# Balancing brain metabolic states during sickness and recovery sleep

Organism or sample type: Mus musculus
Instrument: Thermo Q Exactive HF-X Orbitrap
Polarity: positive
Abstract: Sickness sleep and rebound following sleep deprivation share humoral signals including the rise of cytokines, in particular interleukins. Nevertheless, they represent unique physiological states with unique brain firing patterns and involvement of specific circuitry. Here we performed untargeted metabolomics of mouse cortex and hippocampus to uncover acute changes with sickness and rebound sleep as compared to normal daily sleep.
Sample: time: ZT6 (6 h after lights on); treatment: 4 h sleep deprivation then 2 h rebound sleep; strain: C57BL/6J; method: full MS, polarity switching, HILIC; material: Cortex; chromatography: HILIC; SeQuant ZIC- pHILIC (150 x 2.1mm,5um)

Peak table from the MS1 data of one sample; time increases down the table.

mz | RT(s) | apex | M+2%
416.8728 | 943 | 3.2e5 | -
193.9937 | 943 | 2.5e5 | -
748.8270 | 945 | 1.2e6 | -
924.7910 | 945 | 4.4e5 | -
396.8867 | 945 | 2.9e5 | -
276.9303 | 945 | 2.6e5 | -
198.9489 | 945 | 2.5e5 | -
574.8391 | 945 | 2.4e5 | -
194.0846 | 946 | 3.9e6 | -
122.0812 | 946 | 3.4e6 | -
572.8626 | 946 | 3.2e6 | 4
171.1128 | 946 | 2.8e6 | -
114.0662 | 946 | 2.1e6 | -
596.8081 | 946 | 2.5e5 | -
396.8988 | 947 | 6.1e6 | 2
594.8445 | 947 | 2.3e6 | -
86.0600 | 947 | 1.2e6 | -
770.8089 | 947 | 1.0e6 | -
946.7725 | 947 | 4.1e5 | -
200.9574 | 947 | 2.6e5 | -
239.9797 | 947 | 2.5e5 | -
418.8806 | 948 | 4.6e6 | -
616.8265 | 948 | 2.0e6 | -
792.7906 | 948 | 9.5e5 | -
836.7545 | 948 | 7.0e5 | -
814.7730 | 948 | 7.0e5 | -
202.9245 | 948 | 3.8e5 | -
440.8626 | 949 | 3.8e6 | -
638.8084 | 949 | 1.7e6 | -
660.7904 | 949 | 1.5e6 | -
858.7360 | 949 | 4.8e5 | -
880.7183 | 949 | 4.3e5 | -
462.8445 | 950 | 3.1e6 | -
484.8266 | 950 | 1.4e6 | -
682.7723 | 950 | 1.2e6 | -
546.8271 | 950 | 8.7e5 | -
568.8090 | 950 | 5.2e5 | -
704.7544 | 950 | 5.1e5 | -
766.7544 | 950 | 3.9e5 | -
902.7001 | 950 | 3.4e5 | -
326.8991 | 950 | 2.9e5 | -
788.7372 | 950 | 2.6e5 | -
726.7361 | 950 | 2.5e5 | -
506.8085 | 951 | 7.5e5 | -
590.7909 | 951 | 5.9e5 | -
630.8091 | 951 | 4.8e5 | -
758.7552 | 951 | 3.6e5 | -
612.7729 | 951 | 3.5e5 | -
674.7734 | 951 | 2.9e5 | -
282.9094 | 951 | 2.7e5 | -
652.7912 | 951 | 2.7e5 | -
546.8012 | 951 | 2.6e5 | -
286.8808 | 952 | 4.2e6 | -
326.8732 | 952 | 2.8e6 | -
370.8630 | 952 | 6.2e5 | -
684.8105 | 952 | 5.2e5 | -
516.8457 | 952 | 4.8e5 | -
696.7551 | 952 | 3.7e5 | -
432.8634 | 952 | 3.2e5 | -
736.7738 | 952 | 3.2e5 | -
662.8287 | 952 | 2.8e5 | -
718.7372 | 952 | 2.7e5 | -
392.8449 | 954 | 2.0e6 | -
432.8375 | 954 | 1.2e6 | -
410.8814 | 954 | 6.6e5 | -
498.8091 | 954 | 6.4e5 | -
494.8637 | 954 | 6.3e5 | -
560.8096 | 954 | 6.0e5 | -
644.7918 | 954 | 5.0e5 | -
538.8277 | 954 | 4.5e5 | -
706.7922 | 954 | 4.2e5 | -
538.8018 | 954 | 4.1e5 | -
622.8099 | 954 | 3.9e5 | -
768.7927 | 954 | 3.7e5 | -
600.8280 | 954 | 3.2e5 | -
516.8200 | 954 | 3.0e5 | -
673.8192 | 954 | 3.0e5 | -
666.7740 | 955 | 5.9e5 | -
454.8454 | 955 | 4.4e5 | -
604.7732 | 955 | 4.2e5 | -
476.8273 | 955 | 3.7e5 | -
728.7740 | 955 | 2.5e5 | -
578.8461 | 956 | 5.5e5 | -
688.7557 | 956 | 4.9e5 | -
582.7914 | 956 | 4.3e5 | -
647.8378 | 956 | 4.2e5 | -
742.8106 | 956 | 3.4e5 | -
472.8277 | 956 | 3.3e5 | -
790.7746 | 956 | 3.2e5 | -
753.8018 | 956 | 3.2e5 | -
700.8197 | 956 | 3.1e5 | -
710.7375 | 956 | 2.6e5 | -
632.8471 | 957 | 7.2e5 | -
128.9504 | 957 | 7.0e5 | -
548.8650 | 957 | 6.5e5 | -
348.8810 | 957 | 6.0e5 | -
530.8284 | 957 | 5.7e5 | -
128.9644 | 957 | 5.2e5 | -
698.7925 | 957 | 3.7e5 | -
727.8198 | 957 | 3.4e5 | -
738.8113 | 957 | 2.7e5 | -
605.8463 | 957 | 2.6e5 | -
419.8455 | 957 | 2.6e5 | -
852.7748 | 957 | 2.5e5 | -
199.9565 | 957 | 2.5e5 | -
105.0424 | 958 | 1.9e6 | -
128.9650 | 958 | 8.6e5 | -
261.9616 | 958 | 7.9e5 | -
128.9412 | 958 | 6.6e5 | -
590.8560 | 958 | 3.4e5 | -
674.8381 | 958 | 3.0e5 | -
638.8199 | 958 | 2.5e5 | -
216.0665 | 958 | 2.4e5 | -
658.8283 | 958 | 2.4e5 | -
380.8743 | 959 | 5.2e6 | -
486.8386 | 959 | 2.4e6 | -
552.8103 | 959 | 2.3e6 | -
208.9386 | 959 | 1.7e6 | -
424.8640 | 959 | 1.2e6 | -
212.9358 | 959 | 1.1e6 | -
526.8830 | 959 | 9.9e5 | -
658.7745 | 959 | 9.0e5 | -
402.8822 | 959 | 8.3e5 | -
252.9282 | 959 | 7.6e5 | -
716.8294 | 959 | 7.4e5 | -
486.8644 | 959 | 6.9e5 | -
570.8468 | 959 | 6.1e5 | -
636.7927 | 959 | 5.9e5 | -
592.8286 | 959 | 5.6e5 | -
435.8551 | 959 | 5.1e5 | -
212.0328 | 959 | 5.1e5 | -
614.8106 | 959 | 5.0e5 | -
800.8119 | 959 | 4.4e5 | -
663.8470 | 959 | 4.4e5 | -
393.8639 | 959 | 3.9e5 | -
579.8649 | 959 | 3.6e5 | -
689.8288 | 959 | 3.3e5 | -
705.8382 | 959 | 3.2e5 | -
711.8109 | 959 | 3.1e5 | -
720.7748 | 959 | 2.9e5 | -
750.7559 | 959 | 2.8e5 | -
747.8296 | 959 | 2.7e5 | -
906.7757 | 959 | 2.7e5 | -
612.8374 | 959 | 2.7e5 | -
541.8196 | 959 | 2.6e5 | -
446.8460 | 960 | 4.3e6 | -
234.0770 | 960 | 2.8e6 | -
274.9360 | 960 | 2.6e6 | -
318.8999 | 960 | 2.2e6 | -
296.9180 | 960 | 2.0e6 | -
106.9716 | 960 | 1.8e6 | -
358.9183 | 960 | 1.3e6 | -
592.8029 | 960 | 9.1e5 | -
464.8826 | 960 | 5.0e5 | -
508.8465 | 960 | 4.8e5 | -
676.8106 | 960 | 4.6e5 | -
621.8562 | 960 | 4.1e5 | -
466.8425 | 960 | 3.4e5 | -
698.7674 | 960 | 3.2e5 | -
314.9025 | 960 | 3.1e5 | -
157.0836 | 960 | 2.9e5 | -
669.8195 | 960 | 2.9e5 | -
884.7940 | 960 | 2.9e5 | -
758.8207 | 960 | 2.8e5 | -
601.8469 | 960 | 2.5e5 | -
616.8378 | 960 | 2.5e5 | -
685.8293 | 960 | 2.4e5 | -
764.7385 | 960 | 2.4e5 | -
643.8378 | 960 | 2.4e5 | -
380.9001 | 961 | 1.2e6 | -
654.8291 | 961 | 4.3e5 | -
442.9006 | 961 | 4.1e5 | -
610.8651 | 961 | 3.9e5 | -
128.9566 | 963 | 7.3e5 | -
128.9424 | 963 | 5.0e5 | -
128.9574 | 963 | 4.2e5 | -
358.8924 | 963 | 3.1e5 | -
694.8473 | 963 | 2.8e5 | -
84.9113 | 964 | 7.0e5 | -
128.9558 | 965 | 1.3e6 | -
568.7842 | 965 | 5.2e5 | -
250.8916 | 966 | 3.5e6 | -
290.8840 | 966 | 2.5e6 | -
356.8557 | 966 | 1.6e6 | -
396.8483 | 966 | 1.2e6 | -
462.8199 | 966 | 9.1e5 | -
502.8125 | 966 | 5.8e5 | -
408.8189 | 966 | 5.2e5 | -
334.8738 | 966 | 4.9e5 | -
448.8113 | 966 | 3.4e5 | -
290.9099 | 966 | 3.2e5 | -
186.9181 | 966 | 2.8e5 | -
374.8921 | 966 | 2.8e5 | -
86.9087 | 966 | 2.7e5 | -
224.9123 | 966 | 2.6e5 | -
426.8554 | 966 | 2.6e5 | -
184.9200 | 967 | 4.0e6 | -
280.8728 | 967 | 1.6e6 | -
302.8546 | 967 | 9.3e5 | -
412.8221 | 967 | 6.2e5 | -
342.8472 | 967 | 6.0e5 | -
478.7939 | 967 | 5.1e5 | -
312.8918 | 967 | 3.5e5 | -
94.9296 | 968 | 5.1e6 | -
266.8655 | 968 | 2.5e6 | -
258.8909 | 968 | 2.3e6 | -
306.8579 | 968 | 1.4e6 | -
372.8295 | 968 | 1.0e6 | -
318.8286 | 968 | 7.1e5 | -
428.7961 | 968 | 5.6e5 | -
358.8209 | 968 | 4.4e5 | -
494.7678 | 968 | 3.9e5 | -
328.8657 | 968 | 3.6e5 | -
424.7926 | 968 | 3.5e5 | -
268.8636 | 968 | 2.9e5 | -
350.8477 | 968 | 2.6e5 | -
236.9090 | 969 | 3.8e6 | -
200.8939 | 969 | 3.0e6 | -
79.9897 | 969 | 2.4e6 | -
296.8467 | 969 | 1.2e6 | -
322.8319 | 969 | 1.0e6 | -
138.9194 | 969 | 9.9e5 | -
388.8034 | 969 | 7.1e5 | -
122.9455 | 969 | 6.5e5 | -
202.8920 | 969 | 3.6e5 | -
374.7950 | 969 | 3.5e5 | -
306.8838 | 969 | 3.3e5 | -
96.9277 | 970 | 2.6e6 | -
216.8678 | 970 | 2.3e6 | -
282.8394 | 970 | 2.2e6 | -
274.8647 | 970 | 1.9e6 | -
338.8058 | 970 | 8.6e5 | -
334.8024 | 970 | 6.2e5 | -
80.9538 | 970 | 5.8e5 | -
404.7776 | 970 | 5.8e5 | -
284.8375 | 970 | 4.1e5 | -
390.7688 | 970 | 3.6e5 | -
460.7440 | 970 | 3.5e5 | -
276.8629 | 970 | 3.1e5 | -
344.8397 | 970 | 2.8e5 | -
542.6898 | 970 | 2.7e5 | -
312.8205 | 972 | 1.1e6 | -
420.7513 | 972 | 7.0e5 | -
322.8578 | 972 | 5.4e5 | -
260.8575 | 972 | 3.2e5 | -
382.7957 | 972 | 2.8e5 | -
340.8038 | 972 | 2.5e5 | -
314.8186 | 972 | 2.5e5 | -
298.8133 | 973 | 2.7e6 | -
436.7254 | 973 | 7.7e5 | -
300.8114 | 973 | 7.1e5 | -
218.8659 | 973 | 6.0e5 | -
350.7763 | 973 | 5.1e5 | -
398.7696 | 973 | 4.2e5 | -
94.9220 | 973 | 3.2e5 | -
406.7429 | 973 | 3.2e5 | -
560.7260 | 973 | 3.0e5 | -
94.9271 | 973 | 2.7e5 | -
474.7771 | 973 | 2.7e5 | -
354.7796 | 974 | 1.2e6 | -
622.7265 | 974 | 4.4e5 | -
356.7778 | 974 | 4.2e5 | -
360.8135 | 974 | 4.1e5 | -
438.7233 | 974 | 3.7e5 | -
574.6375 | 974 | 3.3e5 | -
94.9364 | 974 | 3.3e5 | -
492.6918 | 974 | 3.1e5 | -
522.7702 | 974 | 2.6e5 | -
660.6821 | 974 | 2.5e5 | -
351.0989 | 974 | 2.4e5 | -
460.7697 | 974 | 2.4e5 | -
176.8704 | 975 | 4.1e5 | -
138.9194 | 976 | 5.5e6 | -
79.9897 | 976 | 4.8e6 | -
234.8397 | 976 | 7.8e5 | -
140.9175 | 976 | 7.6e5 | -
340.8298 | 976 | 7.2e5 | -
232.0403 | 976 | 5.1e5 | -
81.9878 | 976 | 3.7e5 | -
416.7413 | 976 | 3.3e5 | -
314.7871 | 977 | 5.7e6 | 32
232.8417 | 977 | 2.8e6 | -
338.8316 | 977 | 2.6e6 | -
370.7535 | 977 | 2.0e6 | -
376.7874 | 977 | 1.3e6 | -
276.8313 | 977 | 1.2e6 | -
438.7878 | 977 | 9.9e5 | -
238.8756 | 977 | 8.8e5 | -
372.7516 | 977 | 7.8e5 | -
414.7433 | 977 | 7.6e5 | -
454.6971 | 977 | 7.0e5 | -
508.6659 | 977 | 4.9e5 | -
252.0494 | 977 | 4.7e5 | -
514.6996 | 977 | 4.7e5 | -
590.6112 | 977 | 4.1e5 | -
278.8294 | 977 | 3.3e5 | -
776.6117 | 977 | 3.0e5 | -
98.9258 | 977 | 3.0e5 | -
592.6092 | 977 | 3.0e5 | -
510.6636 | 977 | 2.7e5 | -
318.7835 | 977 | 2.4e5 | -
614.6560 | 977 | 2.4e5 | -
452.6991 | 978 | 1.4e6 | -
243.9806 | 978 | 1.1e6 | -
180.8715 | 978 | 8.9e5 | -
638.7002 | 978 | 8.6e5 | -
476.7437 | 978 | 6.8e5 | -
676.6560 | 978 | 5.3e5 | -
538.7442 | 978 | 5.0e5 | -
378.7855 | 978 | 5.0e5 | -
576.6997 | 978 | 4.8e5 | 46
640.6982 | 978 | 4.5e5 | -
440.7858 | 978 | 3.7e5 | -
552.6556 | 978 | 3.3e5 | -
678.6547 | 978 | 3.3e5 | -
478.7417 | 978 | 3.1e5 | -
738.6561 | 978 | 3.0e5 | -
466.7066 | 978 | 2.9e5 | -
607.6997 | 978 | 2.4e5 | -
135.1016 | 979 | 3.2e6 | -
124.0969 | 979 | 2.2e6 | -
176.8800 | 979 | 5.2e5 | -
176.8559 | 979 | 3.6e5 | -
590.7072 | 979 | 3.2e5 | -
251.0541 | 981 | 5.9e5 | -
198.9228 | 981 | 4.9e5 | -
288.0065 | 981 | 2.7e5 | -
628.6630 | 982 | 3.2e5 | 54
690.6630 | 982 | 2.9e5 | -
490.7510 | 983 | 6.9e5 | -
422.7166 | 983 | 4.9e5 | -
504.6622 | 983 | 4.0e5 | -
492.7488 | 983 | 2.7e5 | -
366.7503 | 984 | 9.6e5 | -
390.7946 | 985 | 8.0e5 | -
330.7925 | 985 | 5.6e5 | -
368.7483 | 985 | 3.7e5 | -
428.7508 | 985 | 2.5e5 | -
742.6261 | 985 | 2.5e5 | -
290.8386 | 986 | 4.4e6 | -
328.7944 | 986 | 2.0e6 | -
392.7926 | 986 | 2.4e5 | -
114.0662 | 987 | 2.4e6 | -
136.0618 | 987 | 1.5e6 | -
542.7142 | 987 | 9.9e5 | -
292.8367 | 987 | 9.6e5 | -
642.6705 | 987 | 4.3e5 | -
506.7563 | 987 | 3.7e5 | -
544.7119 | 987 | 3.2e5 | -
794.5896 | 987 | 2.6e5 | -
194.0845 | 989 | 3.0e6 | -
466.8025 | 989 | 1.9e6 | -
504.7582 | 989 | 1.4e6 | -
312.8205 | 989 | 9.2e5 | -
526.7403 | 989 | 5.7e5 | -
680.7222 | 989 | 5.7e5 | -
718.6780 | 989 | 4.1e5 | -
756.6342 | 989 | 3.3e5 | -
740.6601 | 989 | 2.6e5 | -
274.8647 | 990 | 1.5e6 | -
254.8809 | 990 | 9.6e5 | -
488.7843 | 990 | 8.6e5 | -
468.8002 | 990 | 3.8e5 | -
702.7044 | 990 | 2.8e5 | -
212.0885 | 990 | 2.5e5 | -
428.8467 | 991 | 2.8e6 | -
642.7663 | 991 | 8.2e5 | -
664.7486 | 991 | 4.7e5 | -
818.7300 | 991 | 2.9e5 | -
644.7645 | 991 | 2.4e5 | -
236.9089 | 992 | 2.6e6 | -
450.8284 | 992 | 1.2e6 | -
604.8105 | 992 | 1.0e6 | -
626.7924 | 992 | 8.2e5 | -
277.0947 | 992 | 4.5e5 | -
780.7743 | 992 | 4.2e5 | -
430.8445 | 992 | 3.8e5 | -
802.7567 | 992 | 3.8e5 | -
472.8107 | 992 | 3.4e5 | -
135.1016 | 993 | 3.0e6 | -
176.9663 | 993 | 4.5e5 | -
258.8909 | 993 | 3.6e5 | -
194.0845 | 994 | 3.7e6 | -
390.8907 | 994 | 2.8e6 | -
152.1281 | 994 | 1.6e6 | -
216.9252 | 994 | 9.3e5 | -
412.8726 | 995 | 2.0e6 | -
588.8364 | 995 | 1.4e6 | -
566.8545 | 995 | 1.2e6 | -
434.8548 | 995 | 5.6e5 | -
764.8011 | 995 | 4.9e5 | -
610.8184 | 995 | 4.9e5 | -
147.0764 | 995 | 2.4e5 | -
742.8183 | 998 | 8.2e5 | -
220.9350 | 999 | 8.1e5 | -
572.8625 | 999 | 8.0e5 | -
590.8002 | 1000 | 2.6e5 | -
194.0845 | 1001 | 4.2e6 | -
135.1015 | 1001 | 3.3e6 | -
132.1019 | 1001 | 2.3e6 | -
